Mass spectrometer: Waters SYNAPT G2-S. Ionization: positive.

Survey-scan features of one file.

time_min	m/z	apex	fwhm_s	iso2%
11.50	150.977	2.4e2	95	-
11.50	149.089	1.8e2	39	-
11.50	206.128	1.7e2	44	-
11.50	235.095	1.6e2	31	-
11.50	173.109	1.5e2	40	-
11.57	233.078	8.1e2	63	-
11.57	107.967	5.4e2	103	-
11.57	455.313	4.1e2	23	-
11.57	493.119	3.8e2	20	-
11.57	192.111	2.7e2	20	-
11.57	456.837	2.6e2	39	-
11.57	345.188	2.3e2	60	-
11.57	351.152	1.9e2	31	-
11.57	226.216	1.9e2	47	-
11.57	308.207	1.9e2	67	-
11.63	174.082	1.1e3	166	-
11.63	109.076	6.3e2	111	-
11.63	338.106	2.9e2	96	-
11.63	136.077	2.6e2	47	-
11.63	378.958	1.6e2	24	-
11.63	335.219	1.5e2	24	-
11.69	640.441	5.4e2	15	-
11.69	184.980	2.9e2	98	-
11.69	194.129	2.4e2	31	-
11.69	206.190	2.3e2	122	-
11.69	760.818	2.0e2	47	-
11.69	192.114	1.9e2	47	-
11.69	718.834	1.9e2	47	-
11.69	463.876	1.8e2	72	-
11.69	167.095	1.5e2	20	-
11.77	136.087	4.8e2	96	-
11.77	153.102	3.6e2	40	-
11.77	202.076	2.6e2	75	-
11.77	190.111	2.5e2	55	-
11.77	326.379	2.2e2	43	-
11.77	684.803	1.5e2	39	-
11.82	355.152	7.4e2	13	-
11.82	161.018	3.4e2	55	-
11.82	190.097	3.4e2	86	-
11.82	556.856	3.2e2	60	-
11.82	310.833	2.0e2	28	-
11.82	336.836	1.5e2	31	-
11.82	122.071	1.5e2	39	-
11.82	197.129	1.1e2	44	-
11.90	152.118	5.4e2	230	-
11.90	153.113	3.5e2	43	-
11.90	265.141	3.5e2	95	-
11.90	317.132	3.5e2	31	-
11.90	220.110	3.3e2	44	-
11.90	217.082	3.0e2	39	-
11.90	221.163	3.0e2	63	-
11.90	370.870	1.8e2	28	-
11.90	120.988	1.4e2	39	-
11.96	232.169	4.0e2	20	-
11.96	249.146	3.5e2	99	-
11.96	234.891	2.9e2	55	-
11.96	290.075	2.6e2	63	-
11.96	182.191	2.4e2	63	-
11.96	309.167	2.4e2	28	-
11.96	100.076	2.2e2	86	-
11.96	377.205	1.4e2	55	-
11.96	302.165	1.4e2	36	-
12.03	469.328	7.3e2	24	-
12.03	669.461	4.4e2	16	-
12.03	279.156	3.3e2	146	-
12.03	759.220	3.1e2	40	-
12.03	135.092	2.7e2	135	-
12.03	189.051	2.7e2	166	-
12.03	204.123	1.5e2	15	-
12.09	125.108	5.5e2	114	-
12.09	351.100	4.2e2	20	-
12.09	758.216	3.5e2	47	-
12.09	138.092	3.3e2	163	-
12.09	190.134	2.7e2	86	-
12.09	368.425	2.5e2	72	-
12.09	323.123	2.2e2	39	-
12.09	214.114	2.1e2	40	-
12.09	253.106	1.9e2	62	-
12.09	342.269	1.9e2	39	-
12.09	780.144	1.2e2	20	-
12.15	162.103	6.3e2	234	-
12.15	258.279	4.1e2	43	-
12.15	410.854	3.8e2	75	-
12.15	429.317	2.5e2	31	-
12.15	235.166	2.5e2	40	-
12.15	758.227	2.3e2	40	-
12.15	166.108	2.2e2	181	-
12.15	175.034	2.1e2	70	-
12.15	173.106	1.5e2	47	-
12.23	247.168	5.6e2	39	-
12.23	171.063	4.6e2	32	-
12.23	231.116	2.5e2	24	-
12.23	249.111	2.4e2	70	-
12.23	110.061	1.9e2	106	-
12.23	253.143	1.8e2	20	-
12.23	170.155	1.7e2	32	-
12.28	250.180	3.7e2	31	-
12.28	193.134	3.3e2	24	-
12.28	237.110	2.7e2	189	-
12.28	272.154	2.0e2	67	-
12.28	194.129	1.8e2	20	-
12.28	375.253	1.7e2	43	-
12.36	310.836	1.6e2	28	-
12.42	309.207	3.2e2	52	-
12.42	152.082	3.1e2	83	-
12.42	277.104	2.8e2	44	-
12.42	161.107	2.6e2	88	-
12.42	359.205	2.5e2	118	-
12.42	214.252	2.3e2	72	-
12.42	231.146	2.0e2	24	-
12.42	389.250	2.0e2	59	-
12.50	262.113	3.3e2	75	-
12.50	221.163	3.2e2	40	-
12.50	166.122	2.9e2	44	-
12.50	163.123	2.9e2	47	-
12.50	312.259	2.8e2	52	-
12.50	277.142	2.7e2	62	-
12.50	159.092	2.0e2	52	-
12.55	261.146	4.2e2	88	-
12.55	136.022	4.1e2	31	-
12.55	304.299	3.7e2	36	-
12.55	126.085	2.8e2	67	-
12.61	467.204	1.2e3	23	-
12.61	274.173	5.5e2	20	-
12.61	224.030	4.7e2	67	-
12.61	277.177	3.4e2	36	-
12.61	156.081	2.6e2	114	-
12.61	307.152	2.5e2	67	-
12.61	311.929	2.3e2	78	-
12.61	473.346	1.8e2	31	-
12.69	399.178	8.4e2	16	-
12.69	274.168	5.1e2	67	-
12.69	199.095	5.0e2	36	-
12.69	317.135	5.0e2	88	-
12.69	164.118	4.6e2	51	-
12.69	178.134	4.2e2	67	-
12.69	375.212	4.1e2	55	-
12.69	259.119	3.3e2	91	-
12.69	190.108	2.9e2	28	-
12.69	225.110	2.9e2	52	-
12.69	121.076	2.7e2	36	-
12.69	269.137	2.7e2	55	-
12.69	299.146	2.4e2	91	-
12.69	243.083	2.4e2	24	-
12.69	246.102	2.3e2	23	-
12.69	180.101	2.1e2	32	-
12.69	231.252	2.1e2	59	-
12.69	298.244	2.0e2	36	-
12.69	331.223	2.0e2	31	-
12.69	163.085	1.9e2	44	-
12.74	138.103	1.1e3	230	-
12.74	245.136	5.3e2	83	-
12.74	329.193	4.0e2	63	-
12.74	249.146	3.6e2	52	-
12.74	103.075	3.5e2	44	-
12.74	175.084	3.1e2	55	-
12.74	349.184	2.8e2	44	-
12.74	127.087	2.7e2	75	-
12.74	291.229	2.6e2	43	-
12.74	291.869	2.6e2	36	-
12.74	172.112	2.5e2	103	-
12.74	281.137	2.3e2	44	-
12.74	154.098	2.2e2	52	-
12.74	413.321	2.1e2	28	-
12.74	291.192	2.0e2	91	-
12.74	457.271	1.9e2	36	-
12.74	211.095	1.8e2	28	-
12.74	184.132	1.6e2	36	-
12.74	675.510	1.3e2	39	-
12.82	218.108	8.2e2	186	-
12.82	441.296	7.6e2	36	-
12.82	123.941	6.4e2	67	-
12.82	372.163	6.4e2	39	-
12.82	285.202	4.5e2	95	-
12.82	771.610	4.1e2	47	-
12.82	387.136	4.1e2	41	-
12.82	150.091	3.8e2	75	-
12.82	151.087	3.4e2	91	-
12.82	165.048	3.3e2	44	-
12.82	263.160	3.2e2	31	-
12.82	375.248	3.1e2	28	-
12.82	165.103	2.8e2	47	-
12.82	251.123	2.3e2	36	-
12.82	429.122	2.2e2	36	-
12.82	184.980	2.0e2	39	-
12.82	141.102	2.0e2	49	-
12.82	214.111	1.9e2	43	-
12.82	287.085	1.6e2	40	-
12.88	150.103	6.0e2	278	-
12.88	309.202	4.1e2	39	-
12.88	350.255	3.8e2	49	-
12.88	195.123	2.9e2	24	-
12.88	167.118	2.7e2	70	-
12.88	361.244	2.7e2	75	-
12.88	165.138	2.4e2	20	-
12.88	308.208	2.3e2	20	-
12.88	136.077	2.0e2	36	-
12.88	284.331	1.7e2	24	-
12.96	332.331	5.5e2	43	-
12.96	157.084	4.9e2	47	-
